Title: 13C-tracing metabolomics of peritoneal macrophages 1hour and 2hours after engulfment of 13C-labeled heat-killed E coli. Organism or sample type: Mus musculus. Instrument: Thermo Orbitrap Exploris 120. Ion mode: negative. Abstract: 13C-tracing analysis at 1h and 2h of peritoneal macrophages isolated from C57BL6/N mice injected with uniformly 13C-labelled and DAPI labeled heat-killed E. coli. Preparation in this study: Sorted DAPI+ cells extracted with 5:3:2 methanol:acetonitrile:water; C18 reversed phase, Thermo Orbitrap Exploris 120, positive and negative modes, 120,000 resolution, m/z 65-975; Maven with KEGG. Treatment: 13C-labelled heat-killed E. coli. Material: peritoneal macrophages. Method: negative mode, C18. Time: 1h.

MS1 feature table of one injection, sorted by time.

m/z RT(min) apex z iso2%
429.214 2.58 7.8e5 - -
474.926 2.58 4.4e5 - -
753.539 2.58 4.3e5 1 -
811.553 2.58 4.0e5 - -
899.565 2.58 3.2e5 1 -
85.725 2.58 3.2e5 - -
517.261 2.58 2.9e5 - -
91.317 2.58 2.9e5 - -
459.255 2.58 2.7e5 - -
680.973 2.58 2.5e5 - -
180.034 2.58 2.5e5 - -
447.244 2.58 2.3e5 - -
248.973 2.58 1.9e5 - -
603.352 2.58 1.9e5 - -
125.900 2.58 1.6e5 - -
127.341 2.58 1.4e5 - -
790.543 2.58 1.4e5 - -
411.288 2.58 9.7e4 - -
132.900 2.58 8.9e5 - -
515.282 2.58 8.3e5 - -
590.339 2.58 8.2e5 - -
673.481 2.58 6.5e5 - -
647.466 2.58 4.2e5 1 -
472.928 2.58 3.6e5 - -
65.014 2.58 3.3e5 - -
875.581 2.58 3.3e5 - -
298.156 2.58 2.8e5 - -
455.279 2.58 2.5e5 - -
339.231 2.58 2.3e5 - -
687.578 2.58 2.2e5 - -
492.193 2.58 2.0e5 - -
408.268 2.58 1.8e5 - -
121.030 2.58 1.5e5 - -
660.382 2.58 1.5e5 - -
536.407 2.58 1.3e5 - -
713.996 2.58 1.2e5 - -
649.519 2.58 1.2e5 - -
521.397 2.58 1.2e5 - -
367.280 2.58 9.0e4 - -
873.459 2.59 8.0e5 1 11
86.172 2.59 6.1e5 - -
774.490 2.59 4.9e5 - -
193.385 2.59 4.3e5 - -
699.497 2.59 2.8e5 - -
193.636 2.59 2.0e5 - -
305.216 2.59 1.5e5 - -
202.970 2.59 1.5e5 - -
700.988 2.59 1.4e5 - -
873.551 2.59 1.3e5 - -
95.840 2.59 3.1e5 - -
365.241 2.59 1.7e5 - -
470.931 2.59 1.7e5 - -
937.582 2.59 1.6e5 - -
330.292 2.59 1.4e5 - -
157.863 2.59 1.0e5 - -
476.923 2.60 2.7e5 - -
241.217 2.60 1.9e5 - -
649.303 2.60 1.8e5 - -
661.376 2.60 1.6e5 - -
713.492 2.60 1.6e5 - -
478.920 2.60 1.2e5 - -
437.304 2.60 1.7e5 - -
722.973 2.60 1.4e5 - -
519.258 2.60 1.2e5 - -
91.317 2.60 2.7e5 - -
469.283 2.60 2.6e5 - -
508.886 2.60 2.0e5 - -
443.233 2.61 2.4e5 - -
382.263 2.61 1.3e5 - -
436.970 2.61 1.2e5 - -
466.310 2.61 1.1e5 - -
367.246 2.61 3.5e5 - -
674.485 2.61 2.3e5 - -
555.350 2.61 2.1e5 - -
185.075 2.61 1.7e5 - -
671.950 2.61 1.4e5 - -
173.046 2.61 1.2e5 - -
369.268 2.62 6.6e5 - -
440.964 2.62 2.9e5 - -
540.331 2.62 2.8e5 - -
97.328 2.62 2.6e5 - -
510.884 2.62 1.9e5 - -
299.259 2.62 1.8e5 - -
526.203 2.62 1.7e5 - -
533.302 2.62 1.7e5 - -
736.986 2.62 1.5e5 - -
821.648 2.62 1.4e5 - -
331.284 2.62 1.4e5 - -
365.249 2.62 6.7e5 - -
805.570 2.62 2.3e5 1 -
68.996 2.62 1.9e5 - -
469.293 2.62 1.8e5 - -
408.269 2.62 1.8e5 - -
784.513 2.62 1.8e5 - -
613.560 2.62 1.7e5 - -
442.962 2.62 1.6e5 - -
748.988 2.62 1.5e5 - -
471.274 2.62 1.4e5 - -
313.165 2.62 1.4e5 - -
114.936 2.62 9.9e4 - -
365.236 2.62 9.1e4 - -
365.280 2.63 5.5e5 - -
509.385 2.63 2.5e5 - -
383.257 2.63 2.1e5 - -
499.251 2.63 2.1e5 - -
114.949 2.63 1.4e5 - -
612.261 2.63 1.4e5 - -
369.241 2.63 1.2e5 - -
278.050 2.63 1.2e5 - -
443.268 2.63 1.1e5 - -
268.059 2.63 1.1e5 - -
539.326 2.63 1.1e5 - -
415.262 2.63 6.6e5 1 37
88.839 2.63 4.0e5 - -
91.317 2.63 3.0e5 - -
89.024 2.63 2.1e5 - -
389.282 2.63 1.8e5 - -
88.951 2.63 1.7e5 - -
740.538 2.63 1.6e5 - -
833.518 2.63 1.4e5 - -
585.529 2.63 1.4e5 - -
127.341 2.63 1.2e5 - -
724.987 2.63 1.1e5 - -
343.177 2.63 1.1e5 - -
389.331 2.64 2.6e5 - -
698.972 2.64 2.6e5 - -
378.294 2.64 2.5e5 - -
579.358 2.64 2.4e5 - -
506.890 2.64 1.6e5 - -
134.865 2.64 1.5e5 - -
450.298 2.64 1.1e5 - -
161.914 2.64 1.1e5 - -
681.551 2.64 1.1e5 - -
129.056 2.64 1.1e5 - -
554.346 2.64 6.3e5 - -
367.256 2.64 5.4e5 - -
367.246 2.64 4.5e5 - -
532.299 2.64 4.1e5 - -
531.305 2.64 4.1e5 - -
438.968 2.64 3.3e5 - -
806.498 2.64 3.3e5 - -
673.965 2.64 1.5e5 - -
342.247 2.64 1.4e5 - -
551.363 2.64 1.4e5 - -
623.215 2.64 1.2e5 - -
345.168 2.64 1.2e5 - -
284.268 2.64 1.0e5 - -
618.484 2.64 9.7e4 - -
369.268 2.64 7.4e5 - -
585.360 2.64 5.1e5 - -
370.262 2.64 3.0e5 - -
669.299 2.64 2.6e5 - -
323.190 2.64 2.2e5 - -
103.040 2.64 1.9e5 - -
518.281 2.64 1.8e5 - -
790.538 2.64 1.6e5 - -
762.585 2.64 1.6e5 - -
510.343 2.64 1.4e5 - -
389.296 2.65 3.9e5 - -
733.503 2.65 2.9e5 - -
700.988 2.65 1.7e5 - -
814.558 2.65 1.7e5 - -
458.261 2.65 1.5e5 - -
818.592 2.65 1.1e5 - -
393.312 2.65 1.0e5 - -
112.015 2.65 9.3e4 - -
849.566 2.65 4.2e5 1 -
98.619 2.65 3.1e5 - -
342.173 2.65 2.3e5 - -
900.569 2.65 2.0e5 - -
451.292 2.65 1.8e5 - -
722.471 2.65 1.8e5 - -
381.241 2.65 1.7e5 - -
128.035 2.65 1.6e5 - -
629.369 2.65 1.5e5 - -
127.341 2.65 1.4e5 - -
149.995 2.65 1.2e5 - -
467.232 2.65 1.2e5 - -
769.535 2.65 1.1e5 - -
821.563 2.65 1.1e5 - -
518.264 2.65 1.1e5 - -
777.626 2.66 4.5e5 1 -
488.941 2.66 1.8e5 - -
169.834 2.66 1.6e5 - -
70.392 2.66 1.6e5 - -
819.550 2.66 9.6e4 - -
399.221 2.66 3.9e5 - -
98.730 2.66 1.4e5 - -
865.573 2.66 1.2e5 - -
873.577 2.67 4.3e5 - -
711.506 2.67 3.7e5 - -
334.252 2.67 2.8e5 - -
580.362 2.67 2.3e5 - -
821.533 2.67 2.0e5 - -
101.024 2.67 1.7e5 - -
202.970 2.67 1.6e5 - -
536.406 2.67 1.3e5 - -
126.905 2.67 1.0e5 - -
665.316 2.67 1.5e5 - -
91.816 2.67 1.4e5 - -
